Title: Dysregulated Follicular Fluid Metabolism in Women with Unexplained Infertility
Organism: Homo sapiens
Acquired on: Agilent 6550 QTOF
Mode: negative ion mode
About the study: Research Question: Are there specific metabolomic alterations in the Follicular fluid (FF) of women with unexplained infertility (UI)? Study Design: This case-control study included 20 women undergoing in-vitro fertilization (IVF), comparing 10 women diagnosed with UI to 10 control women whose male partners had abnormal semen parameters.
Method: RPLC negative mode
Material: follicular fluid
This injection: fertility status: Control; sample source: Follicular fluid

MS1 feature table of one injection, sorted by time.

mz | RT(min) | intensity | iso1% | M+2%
226.9934 | 7.10 | 1.1e3 | - | -
431.3097 | 7.10 | 8.1e2 | - | -
267.1929 | 7.16 | 3.3e3 | - | -
975.4262 | 7.16 | 2.8e3 | 56 | -
366.9914 | 7.16 | 2.3e3 | - | -
428.9968 | 7.16 | 2.1e3 | - | -
314.9884 | 7.16 | 2.0e3 | - | -
280.9881 | 7.16 | 2.0e3 | - | -
338.9920 | 7.16 | 1.9e3 | - | -
350.9926 | 7.16 | 1.9e3 | - | -
653.2667 | 7.16 | 1.8e3 | - | -
460.2844 | 7.16 | 1.7e3 | - | -
505.0887 | 7.16 | 1.5e3 | - | -
526.2406 | 7.16 | 1.4e3 | - | -
489.2539 | 7.16 | 1.3e3 | - | -
611.0103 | 7.16 | 1.2e3 | - | -
206.9867 | 7.16 | 9.4e2 | - | -
474.2354 | 7.16 | 9.3e2 | - | -
627.0116 | 7.16 | 9.0e2 | - | -
607.2622 | 7.23 | 3.2e3 | 35 | -
383.1518 | 7.23 | 2.6e3 | - | -
378.9931 | 7.23 | 2.2e3 | - | -
535.0109 | 7.23 | 1.9e3 | - | -
344.9898 | 7.23 | 1.8e3 | - | -
364.9912 | 7.23 | 1.8e3 | - | -
192.8887 | 7.23 | 1.3e3 | - | -
194.8925 | 7.23 | 1.2e3 | - | -
152.9956 | 7.23 | 1.1e3 | - | -
507.0880 | 7.23 | 1.0e3 | - | -
400.9959 | 7.27 | 2.9e3 | - | -
440.9955 | 7.27 | 2.8e3 | - | -
444.9927 | 7.27 | 2.2e3 | - | -
324.9884 | 7.27 | 1.8e3 | - | -
470.2956 | 7.27 | 1.7e3 | - | -
278.9913 | 7.27 | 1.6e3 | - | -
193.0849 | 7.27 | 1.0e3 | - | -
164.9952 | 7.27 | 1.0e3 | - | -
238.9911 | 7.27 | 9.7e2 | - | -
430.9944 | 7.32 | 2.5e3 | - | -
515.0083 | 7.32 | 2.0e3 | - | -
276.9901 | 7.32 | 1.7e3 | - | -
168.8364 | 7.32 | 1.5e3 | - | -
553.2504 | 7.32 | 1.1e3 | - | -
349.2060 | 7.32 | 1.1e3 | - | -
606.2484 | 7.32 | 8.8e2 | - | -
386.9904 | 7.36 | 2.9e3 | - | -
547.0112 | 7.36 | 2.0e3 | - | -
308.9935 | 7.36 | 1.7e3 | - | -
294.9887 | 7.36 | 1.5e3 | - | -
166.9925 | 7.36 | 1.2e3 | - | -
511.1035 | 7.36 | 1.1e3 | - | -
455.1520 | 7.40 | 4.0e3 | 26 | -
610.3544 | 7.40 | 2.9e3 | 56 | -
132.8841 | 7.40 | 2.5e3 | - | -
631.2366 | 7.40 | 2.2e3 | 43 | -
606.3253 | 7.40 | 2.1e3 | - | -
330.9923 | 7.40 | 2.1e3 | - | -
278.9861 | 7.40 | 2.0e3 | - | -
417.2951 | 7.40 | 1.7e3 | - | -
472.2916 | 7.40 | 1.6e3 | - | -
211.0215 | 7.40 | 1.6e3 | - | -
146.9865 | 7.40 | 1.3e3 | - | -
459.2669 | 7.40 | 9.9e2 | - | -
193.0085 | 7.40 | 8.7e2 | - | -
556.3200 | 7.40 | 8.5e2 | - | -
301.1164 | 7.46 | 3.3e3 | - | -
567.3108 | 7.46 | 2.8e3 | - | -
457.1697 | 7.46 | 2.2e3 | - | -
352.9887 | 7.46 | 2.0e3 | - | -
329.2083 | 7.46 | 1.8e3 | - | -
599.2482 | 7.46 | 1.7e3 | - | -
472.2795 | 7.46 | 1.1e3 | - | -
307.1876 | 7.46 | 1.1e3 | - | -
110.9064 | 7.46 | 8.2e2 | - | -
399.2858 | 7.52 | 2.6e3 | 36 | -
366.9881 | 7.52 | 2.3e3 | - | -
364.9883 | 7.52 | 2.3e3 | - | -
420.9975 | 7.52 | 2.2e3 | - | -
470.3005 | 7.52 | 1.5e3 | - | -
566.2190 | 7.52 | 1.4e3 | - | -
786.3866 | 7.52 | 1.4e3 | - | -
770.4359 | 7.52 | 1.2e3 | - | -
604.2524 | 7.52 | 1.2e3 | - | -
818.4845 | 7.52 | 1.0e3 | - | -
130.9907 | 7.52 | 1.0e3 | - | -
513.1026 | 7.52 | 9.3e2 | - | -
432.9958 | 7.56 | 2.7e3 | - | -
394.9932 | 7.56 | 2.7e3 | - | -
513.0076 | 7.56 | 2.6e3 | - | -
493.2696 | 7.56 | 2.6e3 | - | -
493.3117 | 7.56 | 2.5e3 | - | -
519.0110 | 7.56 | 2.4e3 | - | -
360.9903 | 7.56 | 2.4e3 | - | -
646.3156 | 7.56 | 1.7e3 | - | -
244.9831 | 7.56 | 1.6e3 | - | -
317.2090 | 7.56 | 1.6e3 | - | -
564.2196 | 7.56 | 1.6e3 | - | -
252.9896 | 7.56 | 1.5e3 | - | -
473.2899 | 7.56 | 1.4e3 | - | -
198.9937 | 7.56 | 1.2e3 | - | -
260.9931 | 7.56 | 1.2e3 | - | -
202.9239 | 7.56 | 1.2e3 | - | -
539.2348 | 7.56 | 1.1e3 | - | -
212.9953 | 7.56 | 1.1e3 | - | -
209.0008 | 7.56 | 8.0e2 | - | -
471.2392 | 7.61 | 3.0e3 | 35 | -
472.9985 | 7.61 | 2.8e3 | - | -
170.8328 | 7.61 | 2.6e3 | - | -
469.2273 | 7.61 | 2.3e3 | - | -
362.9947 | 7.61 | 2.2e3 | - | -
573.0097 | 7.61 | 2.0e3 | - | -
501.2841 | 7.61 | 1.8e3 | - | -
816.4696 | 7.61 | 1.4e3 | - | -
270.9850 | 7.61 | 1.3e3 | - | -
182.9865 | 7.61 | 1.3e3 | - | -
190.9895 | 7.61 | 9.4e2 | - | -
160.9139 | 7.61 | 8.2e2 | - | -
392.9886 | 7.67 | 2.9e3 | - | -
470.9962 | 7.67 | 2.9e3 | - | -
487.0036 | 7.67 | 2.7e3 | - | -
497.0007 | 7.67 | 2.5e3 | - | -
336.9914 | 7.67 | 2.3e3 | - | -
302.9872 | 7.67 | 2.1e3 | - | -
220.9855 | 7.67 | 2.0e3 | - | -
371.2180 | 7.67 | 1.9e3 | - | -
375.2302 | 7.67 | 1.4e3 | - | -
570.2873 | 7.67 | 1.3e3 | - | -
494.2792 | 7.67 | 1.1e3 | - | -
190.9919 | 7.67 | 1.1e3 | - | -
500.2486 | 7.67 | 1.1e3 | - | -
257.8154 | 7.67 | 9.7e2 | - | -
208.9832 | 7.67 | 9.1e2 | - | -
463.2568 | 7.71 | 3.9e3 | 35 | -
457.2554 | 7.71 | 3.5e3 | 29 | -
380.9894 | 7.71 | 3.4e3 | - | -
340.9886 | 7.71 | 2.8e3 | - | -
243.1934 | 7.71 | 2.7e3 | - | -
458.9955 | 7.71 | 2.6e3 | - | -
422.9967 | 7.71 | 2.6e3 | - | -
384.9936 | 7.71 | 2.3e3 | - | -
477.2390 | 7.71 | 2.0e3 | - | -
641.3491 | 7.71 | 1.9e3 | - | -
375.2385 | 7.71 | 1.8e3 | - | -
310.9915 | 7.71 | 1.8e3 | - | -
248.9908 | 7.71 | 1.8e3 | - | -
246.9951 | 7.71 | 1.7e3 | - | -
250.1418 | 7.71 | 1.7e3 | - | -
649.0171 | 7.71 | 1.3e3 | - | -
438.9951 | 7.74 | 3.2e3 | - | -
413.2654 | 7.74 | 3.2e3 | 40 | -
378.9882 | 7.74 | 2.8e3 | - | -
484.9960 | 7.74 | 2.7e3 | - | -
354.9877 | 7.74 | 2.5e3 | - | -
204.9883 | 7.74 | 2.4e3 | - | -
332.9925 | 7.74 | 1.7e3 | - | -
236.9919 | 7.74 | 1.7e3 | - | -
501.2359 | 7.74 | 1.7e3 | - | -
318.9954 | 7.74 | 1.6e3 | - | -
225.1831 | 7.74 | 1.4e3 | - | -
320.9901 | 7.74 | 1.4e3 | - | -
461.2810 | 7.74 | 1.2e3 | - | -
523.0002 | 7.79 | 3.3e3 | - | -
412.9935 | 7.79 | 2.9e3 | - | -
444.9951 | 7.79 | 2.9e3 | - | -
413.2092 | 7.79 | 2.8e3 | - | -
454.9956 | 7.79 | 2.8e3 | - | -
406.9932 | 7.79 | 2.5e3 | - | -
404.9921 | 7.79 | 2.5e3 | - | -
567.0096 | 7.79 | 2.4e3 | - | -
466.2657 | 7.79 | 2.3e3 | - | -
316.9864 | 7.79 | 2.3e3 | - | -
541.0073 | 7.79 | 2.2e3 | - | -
471.2996 | 7.79 | 2.0e3 | - | -
280.9869 | 7.79 | 2.0e3 | - | -
300.9920 | 7.79 | 1.8e3 | - | -
550.2415 | 7.79 | 1.6e3 | - | -
214.9920 | 7.79 | 1.5e3 | - | -
351.2222 | 7.79 | 1.3e3 | - | -
283.1338 | 7.79 | 1.3e3 | - | -
426.2565 | 7.79 | 1.1e3 | - | -
277.1423 | 7.79 | 1.1e3 | - | -
188.9959 | 7.79 | 7.3e2 | - | -
418.9928 | 7.86 | 3.4e3 | - | -
339.2493 | 7.86 | 3.3e3 | - | -
398.9920 | 7.86 | 3.1e3 | - | -
396.9916 | 7.86 | 3.1e3 | - | -
531.0039 | 7.86 | 2.8e3 | - | -
464.9977 | 7.86 | 2.6e3 | - | -
516.9990 | 7.86 | 2.5e3 | - | -
358.9922 | 7.86 | 2.4e3 | - | -
382.9969 | 7.86 | 2.3e3 | - | -
356.9905 | 7.86 | 2.2e3 | - | -
292.9852 | 7.86 | 2.1e3 | - | -
370.9911 | 7.86 | 1.9e3 | - | -
282.9862 | 7.86 | 1.9e3 | - | -
288.9931 | 7.86 | 1.7e3 | - | -
258.9960 | 7.86 | 1.5e3 | - | -
657.0220 | 7.86 | 1.5e3 | - | -
318.9895 | 7.86 | 1.5e3 | - | -
232.9818 | 7.86 | 1.4e3 | - | -
